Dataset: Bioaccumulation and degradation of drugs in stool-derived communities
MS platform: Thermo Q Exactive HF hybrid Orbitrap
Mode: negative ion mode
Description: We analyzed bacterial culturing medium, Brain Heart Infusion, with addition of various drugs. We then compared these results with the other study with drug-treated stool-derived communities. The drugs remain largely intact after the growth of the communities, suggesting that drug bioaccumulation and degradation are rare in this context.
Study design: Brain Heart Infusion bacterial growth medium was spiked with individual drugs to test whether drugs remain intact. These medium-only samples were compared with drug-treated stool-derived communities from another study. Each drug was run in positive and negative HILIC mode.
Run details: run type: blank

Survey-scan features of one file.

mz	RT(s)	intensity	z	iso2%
400.9092	152	7.7e4	-	-
510.8816	152	5.2e4	-	-
185.9155	152	5.1e4	-	-
371.9010	152	5.1e4	-	-
306.8233	152	4.7e4	-	-
97.9304	152	4.4e4	-	-
209.1218	152	4.1e4	-	-
386.8612	152	3.8e4	-	-
348.8857	152	3.5e4	-	-
140.0346	152	3.0e4	-	-
256.8803	152	2.8e4	-	-
157.0498	152	2.8e4	-	-
102.9311	153	2.7e5	-	-
342.8728	153	2.0e5	1	-
530.8660	153	1.2e5	-	-
86.9854	153	6.4e4	-	-
265.9507	153	5.6e4	-	-
89.9401	153	5.3e4	-	-
604.8720	153	5.2e4	-	-
614.8236	153	5.0e4	-	-
313.8366	153	4.5e4	-	-
246.9448	153	3.7e4	-	-
72.0082	153	3.0e4	-	-
173.9300	153	3.0e4	-	-
164.0347	153	2.8e4	-	-
339.0087	153	2.4e4	-	-
156.0295	153	2.3e4	-	-
92.0245	153	2.2e4	-	-
656.8858	153	2.3e5	-	-
410.8606	153	1.7e5	1	-
464.8788	153	1.5e5	-	-
724.8736	153	1.3e5	-	-
442.8941	153	7.2e4	-	-
105.0185	153	6.9e4	-	-
536.8844	153	6.4e4	-	-
578.8695	153	6.0e4	-	-
142.9954	153	5.3e4	-	-
456.8657	153	4.7e4	-	-
62.2397	153	3.2e4	-	-
134.9211	153	2.4e4	-	-
